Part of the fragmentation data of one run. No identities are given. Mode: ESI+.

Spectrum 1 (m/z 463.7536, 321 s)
{98.058, 0.02} {101.069, 0.06} {102.054, 0.02} {116.069, 0.04} {120.079, 0.05} {126.053, 0.02} {148.059, 0.03} {167.118, 0.02} {169.133, 0.11} {197.128, 0.10} {199.107, 0.02} {209.091, 0.03} {217.133, 0.04} {227.103, 0.05} {229.154, 0.03} {230.113, 0.04} {244.129, 0.02} {245.113, 1.00} {246.116, 0.11} {247.117, 0.02} {278.170, 0.01} {294.180, 0.03} {341.700, 0.03} {342.181, 0.05} {355.161, 0.03} {356.148, 0.02} {358.211, 0.03} {373.171, 0.01} {375.238, 0.03} {413.254, 0.02} {427.271, 0.03} {441.250, 0.06} {442.252, 0.02} {455.264, 0.08} {456.267, 0.02} {463.751, 0.03}

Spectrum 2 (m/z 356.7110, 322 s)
{110.070, 0.12} {116.069, 1.00} {117.073, 0.07} {120.079, 0.12} {129.101, 0.08} {136.075, 0.11} {141.102, 0.04} {144.079, 0.11} {152.081, 0.05} {155.104, 0.20} {166.060, 0.11} {169.104, 0.06} {180.076, 0.04} {181.095, 0.05} {183.124, 0.09} {183.150, 0.10} {197.103, 0.04} {198.124, 0.04} {211.144, 0.06} {217.132, 0.06} {223.119, 0.06} {226.128, 0.04} {229.154, 0.65} {230.157, 0.06} {233.143, 0.05} {240.145, 0.21} {247.112, 0.05} {251.147, 0.05} {252.079, 0.07} {261.134, 0.06} {263.146, 0.08} {269.107, 0.37} {270.108, 0.04} {279.143, 0.06} {291.162, 0.05} {300.169, 0.04}

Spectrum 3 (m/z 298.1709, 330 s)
{107.060, 0.03} {109.099, 0.02} {110.069, 0.03} {112.087, 0.03} {113.073, 0.02} {114.102, 0.02} {115.086, 0.04} {116.069, 0.20} {117.072, 0.03} {117.089, 0.02} {120.078, 0.02} {121.100, 0.02} {127.111, 0.02} {130.064, 1.00} {131.068, 0.07} {132.078, 0.03} {136.086, 0.06} {144.079, 0.21} {158.093, 0.11} {159.091, 0.04} {159.112, 0.02} {164.081, 0.04} {166.062, 0.02} {170.061, 0.07} {175.119, 0.08} {183.149, 0.02} {211.182, 0.02} {237.839, 0.02} {242.176, 0.06} {249.133, 0.02} {249.170, 0.04} {257.249, 0.03} {275.256, 0.03} {277.163, 0.06} {279.149, 0.02} {284.195, 0.04}

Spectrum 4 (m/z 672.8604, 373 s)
{116.069, 0.08} {120.079, 0.03} {148.059, 0.02} {171.147, 0.03} {195.112, 0.03} {197.127, 0.03} {199.106, 0.03} {199.143, 0.07} {211.142, 0.03} {215.140, 0.07} {217.134, 0.03} {227.101, 0.03} {229.154, 0.06} {230.112, 0.09} {243.110, 0.02} {244.129, 0.13} {245.113, 0.21} {246.116, 0.04} {263.139, 0.03} {296.194, 0.03} {298.176, 0.03} {326.207, 0.07} {341.181, 0.12} {342.183, 0.07} {360.191, 0.07} {376.223, 0.05} {397.245, 0.04} {473.275, 1.00} {474.278, 0.32} {475.283, 0.08} {496.311, 0.03} {497.315, 0.03} {583.322, 0.05} {668.347, 0.02} {671.353, 0.02} {672.862, 0.10}

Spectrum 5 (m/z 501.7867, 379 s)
{116.069, 0.10} {120.080, 0.05} {127.085, 0.05} {136.075, 0.30} {137.077, 0.04} {144.080, 0.04} {155.080, 0.08} {183.149, 0.09} {185.164, 0.39} {213.086, 0.04} {213.159, 0.31} {217.133, 0.13} {229.155, 1.00} {230.114, 0.10} {230.157, 0.10} {244.128, 0.10} {245.128, 0.16} {261.124, 0.04} {286.175, 0.18} {310.212, 0.04} {337.222, 0.04} {342.182, 0.04} {376.222, 0.11} {377.224, 0.03} {380.196, 0.03} {383.228, 0.69} {384.232, 0.13} {388.216, 0.03} {395.709, 0.07} {396.213, 0.04} {399.201, 0.17} {400.205, 0.04} {408.192, 0.06} {436.241, 0.04} {473.275, 0.06} {501.784, 0.11}

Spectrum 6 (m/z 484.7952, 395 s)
{98.058, 0.22} {110.070, 0.18} {116.070, 0.57} {120.079, 0.28} {126.055, 0.19} {129.102, 0.18} {132.103, 0.24} {143.073, 0.16} {144.079, 0.81} {147.076, 0.34} {154.119, 0.19} {155.116, 0.16} {167.119, 0.24} {169.133, 0.16} {183.150, 0.23} {195.112, 0.17} {197.129, 0.34} {199.111, 0.23} {211.143, 0.22} {215.139, 0.33} {217.133, 0.20} {223.104, 0.15} {229.155, 1.00} {244.131, 0.31} {245.130, 0.33} {254.136, 0.15} {263.139, 0.30} {279.108, 0.15} {280.169, 0.22} {297.186, 0.39} {298.175, 0.24} {342.188, 0.15} {360.192, 0.24} {396.272, 0.23} {397.243, 0.51} {407.262, 0.26}

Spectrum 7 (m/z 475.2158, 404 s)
{101.059, 0.06} {116.069, 0.17} {129.099, 0.09} {130.069, 0.06} {136.076, 0.08} {144.080, 1.00} {145.083, 0.10} {147.075, 0.06} {155.081, 0.06} {161.077, 0.05} {171.058, 0.10} {185.109, 0.05} {187.123, 0.08} {189.070, 0.11} {201.081, 0.06} {209.131, 0.06} {226.116, 0.05} {229.095, 0.07} {229.154, 0.15} {230.160, 0.06} {238.085, 0.06} {244.129, 0.09} {266.166, 0.06} {283.108, 0.08} {285.164, 0.06} {310.150, 0.05} {314.133, 0.19} {324.147, 0.06} {330.185, 0.06} {332.143, 0.18} {339.182, 0.05} {385.056, 0.06} {387.184, 0.06} {402.760, 0.06} {471.222, 0.06} {475.213, 0.57}

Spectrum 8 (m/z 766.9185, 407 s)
{116.067, 0.37} {136.076, 0.20} {144.078, 0.37} {197.129, 0.27} {201.130, 0.17} {211.144, 0.24} {213.122, 0.29} {215.141, 0.18} {217.132, 0.21} {227.100, 0.25} {229.153, 0.87} {230.111, 0.66} {231.117, 0.17} {244.131, 0.40} {245.112, 0.64} {263.136, 0.19} {268.204, 0.26} {326.210, 0.44} {327.208, 0.20} {344.181, 0.97} {345.183, 0.25} {383.231, 0.55} {409.205, 0.26} {440.241, 0.20} {447.226, 0.17} {455.265, 0.22} {473.275, 0.53} {480.282, 0.30} {508.277, 1.00} {509.282, 0.24} {583.323, 0.90} {584.325, 0.18} {607.340, 0.69} {608.348, 0.26} {763.383, 0.19} {763.405, 0.25}

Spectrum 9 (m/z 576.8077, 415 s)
{98.094, 0.03} {101.069, 0.09} {116.068, 0.04} {120.078, 0.02} {144.079, 0.04} {148.060, 0.02} {197.165, 0.06} {199.122, 0.04} {209.093, 0.02} {215.138, 0.04} {225.160, 0.05} {227.102, 0.06} {229.153, 0.05} {230.114, 0.03} {242.151, 0.03} {245.113, 1.00} {246.116, 0.13} {247.120, 0.03} {298.190, 0.09} {299.195, 0.03} {326.186, 0.11} {342.179, 0.04} {344.181, 0.17} {345.186, 0.03} {355.161, 0.02} {373.171, 0.04} {390.725, 0.06} {391.226, 0.03} {409.246, 0.02} {454.751, 0.03} {455.262, 0.11} {456.268, 0.02} {463.754, 0.02} {472.292, 0.02} {517.792, 0.02} {576.805, 0.04}

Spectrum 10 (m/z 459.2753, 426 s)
{110.058, 0.01} {112.074, 0.01} {126.090, 0.03} {144.079, 0.46} {145.083, 0.05} {146.086, 0.01} {153.101, 0.05} {156.080, 0.02} {159.092, 0.01} {173.109, 0.01} {185.107, 0.15} {186.109, 0.02} {187.122, 0.04} {188.126, 0.01} {241.133, 0.01} {255.149, 0.03} {284.174, 0.03} {296.175, 0.01} {298.189, 0.01} {316.202, 0.04} {317.205, 0.01} {328.202, 0.01} {427.249, 0.05} {428.252, 0.01} {455.282, 0.01} {459.275, 1.00}

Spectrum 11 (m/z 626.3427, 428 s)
{101.069, 0.05} {116.068, 0.03} {120.079, 0.06} {133.087, 0.03} {144.078, 0.03} {185.105, 0.03} {199.109, 0.09} {200.110, 0.03} {215.140, 0.03} {227.103, 0.33} {228.105, 0.03} {229.119, 0.08} {229.155, 0.04} {230.114, 0.08} {242.150, 0.07} {245.114, 0.03} {247.128, 0.04} {298.189, 0.12} {326.186, 0.12} {327.189, 0.04} {338.134, 0.03} {342.180, 0.04} {344.181, 1.00} {345.185, 0.18} {346.185, 0.04} {390.729, 0.06} {454.230, 0.04} {454.754, 0.08} {455.265, 0.06} {456.268, 0.04} {472.295, 0.03} {503.283, 0.03} {555.329, 0.03} {583.322, 0.11} {584.322, 0.04} {626.348, 0.05}

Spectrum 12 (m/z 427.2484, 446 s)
{109.075, 0.06} {116.071, 0.01} {117.068, 0.02} {141.101, 0.46} {142.103, 0.03} {143.072, 0.01} {144.079, 1.00} {145.082, 0.09} {185.076, 0.01} {215.139, 0.02} {284.176, 0.51} {285.178, 0.10} {286.183, 0.01} {287.176, 0.08} {427.248, 0.81}

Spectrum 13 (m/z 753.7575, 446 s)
{116.070, 0.13} {127.049, 0.11} {144.078, 0.12} {147.074, 0.14} {155.080, 0.09} {172.071, 0.16} {183.076, 0.09} {188.146, 0.10} {226.118, 0.14} {227.102, 0.09} {229.151, 0.17} {244.130, 0.88} {287.210, 0.27} {297.156, 0.11} {309.121, 0.13} {314.150, 0.13} {315.204, 0.37} {326.207, 0.12} {344.178, 0.10} {354.138, 0.25} {412.264, 0.25} {425.179, 1.00} {426.177, 0.26} {440.251, 0.16} {479.226, 0.16} {490.306, 0.09} {496.249, 0.13} {498.812, 0.49} {499.316, 0.17} {511.325, 0.21} {513.337, 0.10} {524.246, 0.30} {525.247, 0.10} {575.788, 0.14} {626.329, 0.12} {637.329, 0.17}

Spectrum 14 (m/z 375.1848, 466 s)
{117.069, 0.03} {137.022, 0.11} {143.070, 0.02} {144.079, 1.00} {145.083, 0.07} {146.087, 0.01} {157.083, 0.02} {187.087, 0.01} {187.123, 0.02} {192.065, 0.01} {232.112, 0.20} {233.115, 0.03} {244.144, 0.03} {375.185, 0.05}

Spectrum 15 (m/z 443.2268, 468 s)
{109.074, 0.04} {117.069, 0.01} {143.072, 0.02} {144.079, 1.00} {145.083, 0.09} {157.079, 0.44} {158.082, 0.03} {159.075, 0.02} {300.153, 0.50} {301.155, 0.09} {302.151, 0.02} {443.226, 0.57}

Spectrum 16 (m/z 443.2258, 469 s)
{109.074, 0.04} {144.080, 1.00} {145.083, 0.09} {157.079, 0.42} {158.083, 0.03} {159.075, 0.02} {300.153, 0.52} {301.155, 0.08} {302.150, 0.02} {443.226, 0.74}

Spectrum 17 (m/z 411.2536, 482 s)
{117.069, 0.02} {125.106, 0.43} {126.109, 0.02} {144.080, 1.00} {145.083, 0.11} {155.058, 0.02} {268.180, 0.47} {269.183, 0.07} {270.186, 0.01} {352.268, 0.01} {411.254, 0.75}

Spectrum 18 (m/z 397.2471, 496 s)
{139.037, 0.01} {144.080, 1.00} {145.082, 0.12} {157.083, 0.01} {161.107, 0.08} {165.128, 0.01} {237.149, 0.27} {238.152, 0.04} {380.219, 0.03} {397.247, 0.01}

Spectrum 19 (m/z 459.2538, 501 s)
{95.059, 0.01} {117.069, 0.01} {144.080, 1.00} {145.083, 0.09} {173.107, 0.61} {174.110, 0.06} {316.180, 0.58} {317.184, 0.12} {318.187, 0.01} {459.254, 0.83}

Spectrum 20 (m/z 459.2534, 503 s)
{117.069, 0.01} {144.080, 0.98} {145.083, 0.10} {173.107, 0.58} {174.110, 0.07} {316.180, 0.67} {317.184, 0.13} {318.186, 0.01} {459.254, 1.00}

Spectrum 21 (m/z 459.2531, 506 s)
{95.059, 0.01} {103.075, 0.01} {115.051, 0.01} {117.067, 0.01} {131.085, 0.01} {133.087, 0.01} {139.123, 0.01} {144.080, 0.81} {145.083, 0.09} {173.107, 0.47} {174.110, 0.08} {314.186, 0.02} {316.181, 0.64} {316.224, 0.01} {317.184, 0.10} {457.257, 0.02} {459.253, 1.00}

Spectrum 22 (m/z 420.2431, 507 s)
{105.068, 0.13} {106.071, 0.01} {117.069, 0.02} {139.121, 0.05} {143.070, 0.02} {144.080, 0.81} {145.083, 0.07} {149.023, 0.03} {173.107, 0.02} {277.170, 1.00} {278.173, 0.18} {279.176, 0.03} {282.196, 0.08} {420.243, 0.77}

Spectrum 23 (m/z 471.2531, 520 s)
{109.074, 0.02} {124.079, 0.01} {127.052, 0.01} {131.088, 0.01} {133.084, 0.02} {143.071, 0.01} {144.080, 1.00} {145.083, 0.08} {185.107, 0.62} {186.110, 0.08} {187.120, 0.01} {328.181, 0.59} {329.183, 0.12} {330.191, 0.03} {331.191, 0.01} {332.175, 0.01} {471.254, 0.66}

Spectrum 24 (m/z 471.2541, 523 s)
{117.068, 0.02} {133.083, 0.02} {144.080, 1.00} {145.082, 0.09} {185.107, 0.64} {186.110, 0.07} {187.123, 0.04} {328.181, 0.69} {329.184, 0.14} {330.192, 0.05} {471.254, 0.95}

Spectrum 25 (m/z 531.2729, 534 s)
{101.058, 0.13} {102.065, 0.47} {103.074, 0.21} {107.966, 0.06} {109.074, 0.29} {116.082, 0.21} {119.085, 0.39} {124.079, 0.38} {129.090, 0.17} {131.086, 0.16} {133.084, 1.00} {134.088, 0.09} {138.095, 0.09} {144.080, 0.19} {146.093, 0.21} {147.101, 0.18} {153.100, 0.25} {158.091, 0.10} {159.099, 0.12} {160.107, 0.08} {168.107, 0.14} {173.101, 0.09} {175.114, 0.21} {177.113, 0.40} {178.112, 0.08} {191.128, 0.18} {204.136, 0.08} {215.091, 0.05} {217.122, 0.06} {221.139, 0.11} {222.136, 0.07} {228.146, 0.08} {239.145, 0.06} {256.172, 0.06} {465.292, 0.07} {479.284, 0.07}

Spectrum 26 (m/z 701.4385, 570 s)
{101.058, 0.12} {102.066, 0.27} {103.075, 0.16} {109.074, 0.30} {124.080, 0.18} {129.102, 0.13} {131.088, 0.29} {133.085, 1.00} {138.095, 0.13} {140.106, 0.63} {141.110, 0.12} {146.094, 0.14} {147.100, 0.13} {153.100, 0.30} {168.102, 0.93} {177.112, 0.32} {182.120, 0.11} {191.127, 0.15} {197.129, 0.13} {223.146, 0.11} {225.123, 0.11} {251.139, 0.20} {268.202, 0.12} {269.150, 0.25} {282.143, 0.12} {286.177, 0.19} {308.160, 0.73} {309.161, 0.21} {326.171, 0.45} {327.174, 0.13} {357.211, 0.12} {397.245, 0.24} {407.227, 0.11} {425.240, 0.28} {426.242, 0.15} {524.305, 0.15}

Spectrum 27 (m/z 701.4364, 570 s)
{101.059, 0.20} {103.074, 0.17} {107.965, 0.14} {109.074, 0.27} {124.079, 0.23} {129.089, 0.22} {133.084, 0.61} {140.105, 0.91} {147.101, 0.26} {153.100, 0.19} {168.103, 0.88} {169.108, 0.17} {177.111, 0.30} {189.130, 0.16} {191.128, 0.14} {202.119, 0.13} {221.138, 0.17} {251.140, 0.13} {269.149, 0.27} {282.147, 0.14} {286.176, 0.18} {308.160, 1.00} {309.163, 0.14} {326.169, 0.72} {327.176, 0.13} {397.244, 0.32} {407.224, 0.24} {425.238, 0.75} {426.238, 0.19} {506.292, 0.13} {524.309, 0.25} {583.383, 0.13} {637.387, 0.16} {692.437, 0.37} {692.935, 0.24} {701.443, 0.31}

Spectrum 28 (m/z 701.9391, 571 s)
{109.074, 0.10} {117.088, 0.07} {129.088, 0.13} {131.087, 0.13} {133.085, 0.34} {140.106, 0.66} {141.108, 0.07} {146.093, 0.07} {147.100, 0.10} {153.100, 0.12} {168.102, 1.00} {169.103, 0.12} {191.127, 0.08} {215.137, 0.17} {223.147, 0.07} {241.153, 0.08} {251.139, 0.26} {268.163, 0.07} {269.149, 0.18} {286.176, 0.26} {296.196, 0.07} {308.161, 0.51} {309.165, 0.09} {326.171, 0.52} {357.212, 0.11} {379.235, 0.09} {395.262, 0.07} {397.244, 0.09} {407.228, 0.10} {425.239, 0.34} {426.242, 0.09} {506.296, 0.07} {524.308, 0.14} {609.371, 0.07} {692.935, 0.06} {693.440, 0.07}

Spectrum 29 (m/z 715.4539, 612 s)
{138.094, 0.17} {143.118, 0.16} {168.138, 1.00} {169.096, 0.19} {169.141, 0.14} {183.113, 0.13} {196.132, 0.74} {197.133, 0.20} {201.119, 0.13} {215.138, 0.21} {216.142, 0.12} {256.165, 0.16} {269.187, 0.20} {279.171, 0.55} {286.176, 0.35} {287.182, 0.15} {296.196, 0.14} {297.176, 0.13} {308.196, 0.19} {336.190, 0.88} {337.195, 0.31} {339.199, 0.16} {354.202, 0.69} {355.203, 0.15} {357.214, 0.42} {358.215, 0.17} {371.162, 0.34} {407.265, 0.17} {435.252, 0.23} {453.273, 0.70} {454.274, 0.25} {455.271, 0.14} {467.203, 0.44} {623.391, 0.14} {665.420, 0.13} {706.452, 0.17}

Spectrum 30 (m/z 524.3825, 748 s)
{107.965, 0.08} {112.084, 0.12} {129.986, 0.07} {133.086, 0.12} {136.070, 0.03} {141.113, 1.00} {142.113, 0.07} {157.082, 0.05} {175.038, 0.03} {177.113, 0.08} {189.095, 0.03} {195.775, 0.03} {221.142, 0.03} {226.954, 0.03} {243.966, 0.03} {249.915, 0.03} {255.217, 0.03} {305.262, 0.03} {315.076, 0.03} {317.170, 0.03} {327.203, 0.17} {353.265, 0.03} {359.240, 0.05} {360.244, 0.06} {377.056, 0.03} {388.857, 0.04} {389.805, 0.03} {409.215, 0.03} {421.146, 0.03} {442.075, 0.03} {448.457, 0.03} {456.835, 0.03} {469.147, 0.03} {487.567, 0.03} {511.410, 0.03} {522.592, 0.07}

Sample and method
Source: Xenorhabdus
MS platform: impact
Preparation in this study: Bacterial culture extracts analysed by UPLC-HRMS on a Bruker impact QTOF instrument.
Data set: Xenorhabdus Photorhabdus GoetheUni
Repository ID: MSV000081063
